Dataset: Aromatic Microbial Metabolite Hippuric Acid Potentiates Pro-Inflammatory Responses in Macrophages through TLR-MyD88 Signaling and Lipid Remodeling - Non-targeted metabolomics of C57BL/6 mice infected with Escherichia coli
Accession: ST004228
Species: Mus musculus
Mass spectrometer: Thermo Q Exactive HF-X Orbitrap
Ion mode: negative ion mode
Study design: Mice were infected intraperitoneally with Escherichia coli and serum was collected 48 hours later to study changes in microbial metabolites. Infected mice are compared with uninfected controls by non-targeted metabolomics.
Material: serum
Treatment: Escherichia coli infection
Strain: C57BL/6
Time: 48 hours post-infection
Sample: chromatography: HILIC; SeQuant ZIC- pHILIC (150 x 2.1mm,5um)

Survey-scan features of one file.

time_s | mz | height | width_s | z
3 | 94.9806 | 1.0e7 | 5 | -
5 | 94.9806 | 9.9e6 | 3 | -
9 | 94.9806 | 1.0e7 | 7 | -
13 | 166.0543 | 8.1e6 | 13 | -
14 | 94.9806 | 1.0e7 | 10 | -
22 | 94.9806 | 1.0e7 | 3 | -
29 | 94.9806 | 1.0e7 | 14 | -
32 | 94.9806 | 9.8e6 | 5 | -
36 | 166.0543 | 8.4e6 | 9 | -
37 | 94.9806 | 1.1e7 | 5 | -
41 | 166.0543 | 8.4e6 | 5 | -
42 | 94.9806 | 1.1e7 | 9 | -
42 | 93.0346 | 5.8e6 | 21 | 1
45 | 166.0543 | 8.6e6 | 5 | -
45 | 93.0346 | 5.8e6 | 5 | 1
49 | 93.0346 | 5.7e6 | 5 | -
53 | 93.0346 | 5.8e6 | 7 | -
56 | 94.9806 | 1.0e7 | 8 | -
57 | 93.0346 | 5.7e6 | 5 | -
58 | 94.9806 | 1.1e7 | 19 | -
59 | 166.0543 | 8.7e6 | 16 | -
60 | 93.0346 | 5.6e6 | 6 | -
65 | 94.9806 | 1.1e7 | 7 | -
65 | 93.0346 | 5.5e6 | 33 | -
68 | 166.0543 | 8.6e6 | 9 | -
74 | 465.3048 | 2.8e7 | 7 | 1
75 | 333.2566 | 3.0e7 | 8 | 1
75 | 265.1480 | 7.9e6 | 8 | -
75 | 513.2756 | 5.4e6 | 6 | 1
75 | 507.2353 | 3.7e6 | 8 | 1
75 | 311.1687 | 3.7e6 | 8 | -
76 | 885.5521 | 7.6e6 | 7 | 1
76 | 535.2668 | 4.3e6 | 8 | 1
77 | 281.2487 | 1.1e9 | 9 | 1
77 | 283.2642 | 3.8e8 | 8 | 1
77 | 327.2332 | 2.0e8 | 8 | 1
77 | 303.2331 | 6.9e7 | 8 | 1
77 | 329.2487 | 2.0e7 | 8 | 1
77 | 305.2487 | 1.8e7 | 9 | 1
77 | 307.2645 | 1.3e7 | 8 | 1
77 | 309.2800 | 1.3e7 | 8 | 1
77 | 70.3136 | 9.2e6 | 9 | -
77 | 331.2645 | 6.1e6 | 7 | 1
79 | 279.2332 | 9.8e8 | 8 | 1
79 | 255.2332 | 9.7e8 | 8 | 1
79 | 277.2177 | 9.3e7 | 8 | 1
79 | 319.2280 | 5.8e7 | 8 | 1
79 | 343.2281 | 3.2e7 | 7 | 1
79 | 225.1862 | 2.2e7 | 3 | 1
79 | 301.2174 | 1.7e7 | 9 | 1
79 | 241.2176 | 1.5e7 | 8 | 1
79 | 269.2488 | 1.4e7 | 9 | 1
79 | 70.3130 | 1.0e7 | 7 | -
79 | 69.8092 | 8.6e6 | 8 | -
79 | 69.8098 | 7.8e6 | 9 | -
79 | 249.1863 | 4.8e6 | 8 | -
79 | 345.2437 | 3.6e6 | 9 | -
80 | 253.2176 | 3.7e8 | 8 | 1
80 | 241.1811 | 2.3e7 | 8 | 1
80 | 267.2332 | 1.5e7 | 9 | 1
80 | 251.2020 | 1.4e7 | 8 | 1
80 | 317.2124 | 1.3e7 | 8 | 1
80 | 321.2436 | 4.5e6 | 8 | 1
80 | 269.2127 | 4.5e6 | 8 | -
80 | 275.2021 | 4.4e6 | 8 | -
81 | 227.2019 | 1.1e8 | 8 | 1
81 | 239.1655 | 2.0e7 | 6 | 1
81 | 223.1706 | 1.2e7 | 7 | 1
81 | 277.1812 | 9.8e6 | 8 | 1
81 | 295.2280 | 7.9e6 | 8 | 1
81 | 297.2435 | 4.8e6 | 12 | -
82 | 199.1705 | 2.2e7 | 6 | 1
82 | 347.2104 | 9.7e6 | 6 | 2
82 | 213.1498 | 6.3e6 | 7 | -
82 | 197.1548 | 5.0e6 | 8 | -
82 | 271.2282 | 4.0e6 | 11 | -
83 | 695.4293 | 5.2e7 | 7 | 1
83 | 165.0408 | 3.7e6 | 8 | -
83 | 239.0599 | 3.7e6 | 10 | -
85 | 157.1234 | 3.9e6 | 49 | -
86 | 374.2452 | 5.7e6 | 19 | 1
87 | 818.5578 | 8.9e6 | 22 | 1
87 | 112.9855 | 6.8e6 | 7 | -
87 | 155.1078 | 4.4e6 | 8 | 2
91 | 241.1812 | 7.1e6 | 10 | -
94 | 281.2415 | 4.3e6 | 9 | -
98 | 112.9856 | 6.3e6 | 22 | -
100 | 187.0071 | 2.1e7 | 10 | 1
100 | 93.0346 | 5.3e6 | 7 | -
104 | 93.0346 | 5.6e6 | 4 | -
105 | 524.2790 | 1.0e7 | 18 | 1
105 | 219.1756 | 4.9e6 | 101 | -
106 | 129.0557 | 1.2e7 | 16 | 1
106 | 500.2790 | 1.1e7 | 17 | 1
106 | 463.2837 | 4.5e6 | 16 | 1
108 | 584.3580 | 2.0e7 | 16 | 1
108 | 437.2677 | 1.3e7 | 15 | 1
108 | 172.9914 | 1.1e7 | 20 | -
108 | 628.3269 | 9.3e6 | 17 | 1
108 | 476.2788 | 9.0e6 | 15 | 1
108 | 481.2366 | 4.7e6 | 16 | 1
108 | 514.2850 | 3.9e6 | 17 | 1
111 | 582.3427 | 9.4e6 | 16 | 1
111 | 604.3269 | 6.8e6 | 16 | 1
112 | 556.3264 | 4.4e7 | 12 | 1
112 | 580.3267 | 3.1e7 | 15 | 1
112 | 409.2365 | 3.1e7 | 12 | 1
112 | 435.2516 | 2.0e7 | 18 | 1
112 | 433.2365 | 2.0e7 | 15 | 1
112 | 494.3259 | 8.5e6 | 12 | 1
112 | 459.2524 | 6.9e6 | 15 | 1
112 | 93.0346 | 6.2e6 | 27 | -
112 | 518.3258 | 5.0e6 | 15 | 1
112 | 464.2786 | 4.5e6 | 12 | 1
113 | 115.0400 | 5.0e6 | 4 | -
113 | 206.0823 | 5.0e6 | 7 | 1
114 | 172.0980 | 1.8e7 | 7 | 1
115 | 139.0070 | 2.0e7 | 10 | 1
115 | 158.0822 | 4.6e6 | 3 | 1
117 | 407.2807 | 1.3e7 | 6 | 1
117 | 131.0713 | 9.3e6 | 8 | 1
117 | 237.1247 | 5.3e6 | 28 | -
118 | 184.0711 | 3.9e7 | 3 | -
118 | 117.0557 | 1.9e7 | 4 | 1
118 | 192.0667 | 9.9e6 | 4 | -
118 | 87.0451 | 6.3e6 | 4 | -
118 | 156.0666 | 4.1e6 | 3 | -
120 | 75.0087 | 1.1e7 | 3 | -
121 | 166.0543 | 1.0e7 | 6 | -
123 | 172.9914 | 4.7e6 | 7 | -
124 | 75.0087 | 2.0e8 | 3 | -
126 | 75.0087 | 2.4e8 | 4 | -
127 | 75.0087 | 2.8e8 | 4 | -
128 | 75.0087 | 3.5e8 | 3 | -
130 | 75.0087 | 4.0e8 | 4 | -
131 | 75.0087 | 4.2e8 | 4 | -
132 | 75.0087 | 4.1e8 | 4 | -
135 | 75.0087 | 4.4e8 | 6 | 1
135 | 172.9914 | 4.7e6 | 27 | -
136 | 76.0121 | 1.1e7 | 4 | -
137 | 149.0009 | 4.4e6 | 4 | -
138 | 75.0088 | 4.3e8 | 7 | 1
138 | 76.0120 | 1.1e7 | 31 | -
138 | 93.0346 | 5.4e6 | 7 | -
139 | 139.0070 | 6.4e6 | 6 | -
140 | 75.0087 | 4.3e8 | 4 | 1
141 | 184.0711 | 4.0e6 | 8 | -
142 | 75.0088 | 4.2e8 | 4 | -
142 | 149.0009 | 6.3e6 | 10 | -
142 | 187.0071 | 4.3e6 | 8 | -
145 | 75.0087 | 4.0e8 | 6 | -
146 | 139.0070 | 7.4e6 | 7 | -
147 | 219.1756 | 5.1e6 | 57 | -
147 | 112.9856 | 3.6e6 | 15 | -
149 | 75.0087 | 3.5e8 | 6 | -
150 | 283.2644 | 2.0e7 | 9 | -
151 | 281.2487 | 5.4e7 | 9 | -
151 | 253.2176 | 1.8e7 | 8 | -
151 | 126.0608 | 4.0e6 | 11 | -
152 | 227.2019 | 7.5e6 | 22 | -
154 | 75.0087 | 3.1e8 | 12 | -
155 | 184.0711 | 8.1e6 | 4 | -
155 | 126.0608 | 7.1e6 | 3 | -
157 | 253.2176 | 1.5e7 | 10 | -
157 | 76.0121 | 7.3e6 | 11 | -
158 | 75.0099 | 3.8e6 | 13 | -
159 | 149.0009 | 7.9e6 | 19 | 1
159 | 187.0071 | 5.1e6 | 24 | -
161 | 126.0608 | 2.1e7 | 7 | -
163 | 93.0346 | 9.5e6 | 48 | 1
164 | 139.0070 | 5.7e6 | 20 | -
166 | 192.0667 | 7.8e6 | 10 | 1
166 | 237.1247 | 7.3e6 | 16 | 1
166 | 437.2677 | 5.3e6 | 21 | 1
166 | 172.0980 | 4.1e6 | 26 | 1
167 | 184.0710 | 1.2e8 | 3 | 1
167 | 556.3264 | 1.9e7 | 17 | 1
167 | 94.9806 | 1.4e7 | 31 | -
167 | 409.2365 | 1.3e7 | 18 | 1
167 | 580.3267 | 1.1e7 | 18 | 1
167 | 433.2364 | 8.6e6 | 19 | 1
167 | 584.3580 | 8.6e6 | 17 | 1
167 | 103.0397 | 8.0e6 | 4 | -
167 | 112.9856 | 7.8e6 | 21 | -
167 | 435.2517 | 7.7e6 | 21 | 1
167 | 121.0295 | 6.9e6 | 8 | 1
167 | 129.0557 | 4.5e6 | 20 | -
168 | 126.0608 | 8.1e7 | 7 | 1
168 | 407.2807 | 2.4e7 | 4 | 1
168 | 140.0813 | 2.1e7 | 4 | -
168 | 183.0679 | 1.9e7 | 4 | -
168 | 185.0744 | 1.5e7 | 3 | 1
168 | 117.0557 | 1.5e7 | 19 | -
168 | 87.0451 | 1.4e7 | 4 | -
168 | 178.0510 | 1.4e7 | 4 | 1
168 | 176.0387 | 8.1e6 | 3 | -
168 | 201.1133 | 7.8e6 | 4 | -
168 | 121.0407 | 4.1e6 | 4 | -
168 | 177.0227 | 3.9e6 | 6 | -
169 | 142.0509 | 6.2e7 | 4 | 1
